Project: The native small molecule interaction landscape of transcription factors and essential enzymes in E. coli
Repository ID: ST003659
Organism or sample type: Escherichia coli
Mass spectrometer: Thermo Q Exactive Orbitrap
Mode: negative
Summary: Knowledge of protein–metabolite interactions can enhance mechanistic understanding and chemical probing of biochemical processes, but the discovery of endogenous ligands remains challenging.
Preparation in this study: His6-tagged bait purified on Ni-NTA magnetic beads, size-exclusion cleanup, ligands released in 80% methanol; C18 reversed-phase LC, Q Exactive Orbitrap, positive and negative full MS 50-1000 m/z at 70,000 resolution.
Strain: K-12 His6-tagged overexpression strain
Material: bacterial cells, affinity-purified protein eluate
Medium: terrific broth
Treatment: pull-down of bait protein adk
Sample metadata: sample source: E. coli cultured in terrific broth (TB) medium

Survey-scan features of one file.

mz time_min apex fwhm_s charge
230.103 0.95 1.4e5 7 -
216.087 0.95 1.4e5 6 -
229.071 0.95 1.3e5 7 -
278.995 0.95 1.2e5 6 -
217.107 0.95 1.2e5 7 -
112.014 0.95 1.2e5 5 -
199.060 0.95 1.2e5 8 -
325.150 0.95 1.2e5 5 -
369.176 0.95 1.1e5 8 -
283.059 0.95 1.1e5 5 -
273.098 0.95 1.0e5 7 -
167.034 0.95 1.0e5 6 -
261.098 0.95 1.0e5 6 -
307.140 0.95 1.0e5 5 -
228.087 0.95 9.9e4 6 -
166.050 0.95 9.7e4 6 -
244.119 0.95 9.6e4 6 -
140.034 0.95 9.1e4 8 -
246.073 0.95 8.5e4 6 -
263.113 0.95 8.2e4 6 -
269.078 0.95 8.2e4 5 -
337.150 0.95 8.0e4 6 -
443.213 0.95 7.7e4 6 -
138.859 0.95 7.7e4 5 -
183.065 0.95 7.6e4 8 -
154.050 0.95 7.4e4 5 -
139.002 0.95 7.4e4 6 -
338.157 0.95 7.4e4 5 -
138.055 0.95 7.0e4 7 -
287.113 0.95 6.5e4 6 -
195.029 0.95 6.3e4 6 -
188.092 0.95 5.8e4 5 -
204.062 0.97 1.3e5 7 -
111.007 0.97 1.3e5 10 -
182.081 0.97 1.2e5 6 -
149.951 0.97 1.1e5 6 -
275.113 0.97 1.0e5 8 -
226.986 0.97 9.8e4 10 -
248.973 0.97 9.5e4 10 -
241.071 0.97 9.4e4 6 -
209.045 0.97 9.3e4 6 -
243.087 0.97 9.0e4 7 -
257.103 0.97 8.4e4 7 -
361.150 0.97 8.0e4 6 -
229.107 0.97 8.0e4 6 -
305.124 0.97 6.9e4 6 -
225.076 0.97 6.7e4 7 -
140.070 0.97 6.7e4 7 -
130.024 0.97 6.3e4 5 -
243.123 0.99 1.2e5 9 -
213.076 0.99 1.2e5 8 -
289.129 0.99 1.2e5 6 -
159.102 0.99 1.1e5 11 -
261.134 0.99 1.1e5 6 -
335.171 0.99 1.0e5 6 -
273.134 0.99 1.0e5 7 -
317.160 0.99 9.6e4 8 -
154.086 0.99 7.9e4 8 -
257.139 0.99 7.5e4 7 -
333.155 0.99 7.2e4 5 -
291.145 0.99 7.1e4 5 -
295.818 1.01 1.4e5 11 -
162.893 1.01 1.2e5 11 -
165.055 1.01 1.2e5 8 -
145.086 1.01 1.1e5 9 -
198.936 1.01 9.8e4 5 -
735.754 1.03 1.3e5 8 -
669.782 1.03 1.3e5 5 -
192.077 1.05 1.3e5 6 -
207.138 1.05 1.2e5 7 -
160.896 1.05 1.0e5 6 -
173.117 1.05 9.6e4 8 -
435.871 1.07 1.2e5 6 -
443.921 1.09 1.3e5 6 -
107.016 1.09 1.3e5 8 -
337.920 1.09 1.2e5 10 -
196.966 1.11 1.2e5 12 -
642.780 1.11 1.2e5 10 -
1182.606 1.13 1.4e5 9 -
164.977 1.13 1.3e5 13 -
124.982 1.13 1.3e5 21 -
134.972 1.15 1.4e5 15 -
959.666 1.15 1.3e5 12 -
270.920 1.19 1.1e5 18 -
542.808 1.21 1.2e5 11 -
568.831 1.21 9.6e4 12 -
343.879 1.23 8.2e4 11 -
145.122 1.23 7.1e4 9 -
540.821 1.23 6.8e4 12 -
323.882 1.25 1.2e5 15 -
330.880 1.25 1.2e5 21 -
132.899 1.25 9.3e4 8 -
203.986 1.25 9.0e4 11 -
449.860 1.25 8.8e4 11 -
354.859 1.25 8.6e4 11 -
648.771 1.25 7.4e4 9 -
182.922 1.25 7.1e4 9 -
305.919 1.25 7.0e4 13 -
161.117 1.25 6.6e4 20 -
309.950 1.25 5.8e4 16 -
137.890 1.27 7.6e4 9 -
237.931 1.31 1.3e5 19 -
199.954 1.31 7.8e4 18 -
456.802 1.31 4.5e4 23 -
373.884 1.33 8.2e4 13 -
123.969 1.33 3.7e4 16 -
125.899 1.35 1.1e5 16 -
136.961 1.35 5.7e4 40 -
190.943 1.35 4.9e4 16 -
350.838 1.37 5.6e4 21 -
324.859 1.37 3.7e4 23 -
159.102 1.41 5.1e4 375 -
111.007 1.41 4.4e4 354 -
116.070 1.43 5.1e4 53 -
203.055 1.43 4.4e4 23 -
138.909 1.45 3.3e4 25 -
217.071 1.47 4.3e4 18 -
244.874 1.49 1.1e5 42 -
247.082 1.49 3.3e4 19 -
281.248 1.49 3.2e4 329 -
135.944 1.49 2.9e4 17 -
118.941 1.49 2.6e4 48 -
214.108 1.51 1.3e5 21 -
284.867 1.51 1.0e5 37 -
125.899 1.51 9.7e4 12 -
133.049 1.51 8.6e4 44 -
147.029 1.51 6.7e4 37 -
170.045 1.51 2.9e4 23 -
137.034 1.51 2.5e4 297 -
215.092 1.53 1.3e5 35 -
277.129 1.53 9.8e4 16 -
245.102 1.53 5.6e4 24 -
261.134 1.53 3.5e4 12 -
212.834 1.53 2.7e4 12 -
206.897 1.53 2.6e4 29 -
229.071 1.53 2.5e4 20 -
112.039 1.55 5.1e4 393 -
289.129 1.55 4.7e4 26 -
259.118 1.55 4.5e4 28 -
214.832 1.55 3.7e4 12 -
168.029 1.57 3.2e4 16 -
170.081 1.59 1.1e5 25 -
198.040 1.59 5.5e4 19 -
126.091 1.59 4.1e4 30 -
161.893 1.59 3.2e4 31 -
228.123 1.59 2.5e4 10 -
156.920 1.61 6.0e4 62 -
169.015 1.63 2.0e4 9 -
116.938 1.65 1.7e4 11 -
207.050 1.67 1.9e4 10 -
202.071 1.67 1.8e4 14 -
195.138 1.69 1.9e4 235 -
926.680 1.69 1.8e4 8 -
178.902 1.74 1.2e5 53 -
820.716 1.74 2.1e4 15 -
214.942 1.74 1.9e4 11 -
125.899 1.76 4.7e4 9 -
200.173 1.82 2.4e4 293 -
190.980 1.82 2.1e4 212 -
125.034 1.84 2.1e4 211 -
239.059 1.95 1.6e4 105 -
234.932 1.95 1.6e4 29 -
746.746 1.97 1.8e4 14 -
693.761 1.99 2.3e4 18 -
375.868 1.99 1.8e4 38 -
168.102 1.99 1.4e4 22 -
408.854 2.01 2.7e4 32 -
331.283 2.01 2.5e4 97 -
165.091 2.01 1.8e4 128 -
779.729 2.01 1.5e4 13 -
640.779 2.03 2.5e4 26 -
209.154 2.03 1.4e4 10 -
186.084 2.03 1.3e4 14 -
145.013 2.03 1.2e4 28 -
197.987 2.03 1.1e4 9 -
244.905 2.05 1.3e5 32 -
350.870 2.05 6.7e4 51 -
240.887 2.05 3.5e4 95 -
281.878 2.05 2.9e4 85 -
306.859 2.05 2.4e4 83 -
284.898 2.05 2.4e4 28 -
620.783 2.05 2.3e4 28 -
673.765 2.05 2.2e4 28 -
726.747 2.05 2.2e4 15 -
125.899 2.05 1.7e4 14 -
567.801 2.05 1.4e4 15 -
138.940 2.08 3.8e4 42 -
214.908 2.08 3.1e4 88 -
946.663 2.08 2.1e4 44 -
214.942 2.08 1.5e4 12 -
239.871 2.08 1.3e4 9 -
149.079 2.08 1.3e4 22 -
204.912 2.10 9.1e4 36 -
310.877 2.10 7.5e4 33 -
416.841 2.10 6.5e4 41 -
628.770 2.10 3.4e4 40 -
182.930 2.10 3.2e4 31 -
280.880 2.10 2.6e4 91 -
242.883 2.10 1.6e4 38 -
143.914 2.10 1.5e4 33 -
